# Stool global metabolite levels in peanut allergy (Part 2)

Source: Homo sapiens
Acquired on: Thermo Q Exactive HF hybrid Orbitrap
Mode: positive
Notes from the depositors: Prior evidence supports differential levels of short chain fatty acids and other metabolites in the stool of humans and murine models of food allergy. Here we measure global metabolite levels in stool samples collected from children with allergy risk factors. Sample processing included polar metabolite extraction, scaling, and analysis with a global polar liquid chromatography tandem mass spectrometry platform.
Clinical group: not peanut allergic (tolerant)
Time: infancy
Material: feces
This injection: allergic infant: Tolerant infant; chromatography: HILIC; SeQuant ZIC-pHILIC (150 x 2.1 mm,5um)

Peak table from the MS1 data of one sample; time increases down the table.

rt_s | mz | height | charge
496 | 158.0683 | 3.2e5 | -
496 | 231.1713 | 2.9e5 | -
496 | 148.0430 | 2.8e5 | -
496 | 213.0875 | 2.6e5 | -
496 | 166.0865 | 2.5e5 | 1
496 | 201.0862 | 2.1e5 | -
496 | 229.1194 | 1.7e5 | -
496 | 438.1871 | 1.7e5 | -
496 | 227.0626 | 1.6e5 | -
496 | 174.1241 | 1.6e5 | -
496 | 154.0725 | 1.6e5 | -
496 | 314.6443 | 1.4e5 | -
498 | 139.0800 | 7.6e5 | -
498 | 114.0553 | 6.9e5 | -
498 | 150.0259 | 6.8e5 | -
498 | 139.0210 | 6.5e5 | -
498 | 144.1021 | 5.4e5 | -
498 | 310.1410 | 5.3e5 | -
498 | 155.0691 | 4.9e5 | -
498 | 138.0490 | 4.6e5 | -
498 | 184.0718 | 4.0e5 | -
498 | 321.1781 | 3.9e5 | -
498 | 161.0558 | 3.0e5 | -
498 | 321.1745 | 2.8e5 | -
498 | 139.0183 | 2.1e5 | -
498 | 182.0817 | 2.1e5 | -
498 | 229.1171 | 1.8e5 | -
498 | 216.0969 | 1.7e5 | -
498 | 299.1326 | 1.6e5 | -
498 | 109.0635 | 1.5e5 | -
498 | 242.1131 | 1.3e5 | -
500 | 218.1126 | 7.0e5 | -
500 | 150.0918 | 6.3e5 | -
500 | 129.0662 | 3.9e5 | -
500 | 162.0892 | 2.2e5 | -
500 | 159.0917 | 1.9e5 | -
500 | 146.0602 | 1.8e5 | -
500 | 198.0769 | 1.7e5 | -
500 | 141.0569 | 1.5e5 | -
501 | 184.0721 | 6.0e5 | -
501 | 157.0245 | 4.7e5 | -
501 | 208.0807 | 2.3e5 | -
501 | 144.6180 | 1.8e5 | -
501 | 153.0579 | 1.7e5 | -
501 | 113.0003 | 1.4e5 | -
501 | 173.0448 | 1.4e5 | -
502 | 130.0867 | 5.0e5 | -
502 | 152.1285 | 3.6e5 | -
502 | 201.0876 | 3.1e5 | -
502 | 317.2084 | 2.6e5 | -
502 | 208.0824 | 2.5e5 | -
502 | 373.1580 | 1.4e5 | -
502 | 295.1273 | 1.4e5 | -
503 | 163.0715 | 8.7e5 | -
503 | 280.1399 | 8.2e5 | 1
503 | 196.0724 | 3.8e5 | -
503 | 371.1461 | 3.7e5 | 1
503 | 170.0817 | 3.1e5 | -
503 | 317.2051 | 2.6e5 | -
503 | 101.0795 | 2.2e5 | -
503 | 164.0669 | 2.0e5 | -
503 | 128.0711 | 1.8e5 | -
503 | 346.1953 | 1.6e5 | -
503 | 300.2013 | 1.5e5 | -
503 | 153.0772 | 1.4e5 | -
503 | 253.1112 | 1.4e5 | -
503 | 288.1061 | 1.3e5 | -
505 | 280.1376 | 8.6e5 | 1
505 | 187.0369 | 7.2e5 | -
505 | 174.0765 | 5.4e5 | -
505 | 237.0880 | 3.3e5 | -
505 | 114.0555 | 3.1e5 | -
505 | 213.1223 | 2.8e5 | -
505 | 213.0975 | 2.7e5 | -
505 | 148.0969 | 2.7e5 | -
505 | 382.1795 | 2.6e5 | -
505 | 426.1844 | 2.5e5 | -
505 | 255.0963 | 2.1e5 | -
505 | 332.1795 | 1.9e5 | -
505 | 174.1129 | 1.9e5 | -
505 | 252.1605 | 1.4e5 | -
507 | 227.1131 | 6.2e5 | 1
507 | 171.1130 | 4.5e5 | -
507 | 216.0983 | 3.8e5 | -
507 | 382.1839 | 2.7e5 | -
507 | 398.1635 | 2.6e5 | -
507 | 144.6180 | 2.5e5 | -
507 | 316.1735 | 2.3e5 | -
507 | 96.0448 | 2.3e5 | -
507 | 278.1221 | 2.2e5 | -
507 | 332.1828 | 2.2e5 | -
507 | 371.1503 | 2.2e5 | 1
507 | 163.1332 | 2.2e5 | -
507 | 82.0530 | 2.1e5 | -
507 | 171.1493 | 2.1e5 | -
507 | 255.0987 | 2.0e5 | -
507 | 84.0814 | 1.9e5 | -
507 | 185.0927 | 1.8e5 | -
507 | 168.0871 | 1.8e5 | -
507 | 89.1078 | 1.7e5 | -
